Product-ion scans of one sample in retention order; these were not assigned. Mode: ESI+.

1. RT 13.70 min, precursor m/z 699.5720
[698.5726]=3 | [699.5729]=100

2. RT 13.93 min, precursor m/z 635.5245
[311.3023]=4 | [633.5435]=31 | [635.5245]=100

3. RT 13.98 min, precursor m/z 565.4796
[564.6414]=4 | [565.4803]=100

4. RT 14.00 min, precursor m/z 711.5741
[709.5898]=9 | [711.5731]=100

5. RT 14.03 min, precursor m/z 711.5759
[709.5932]=12 | [711.5760]=100

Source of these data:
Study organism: Homo sapiens
Instrument: maXis
Material: child mattress dust
Health: no asthma
Title: Mattress Dust
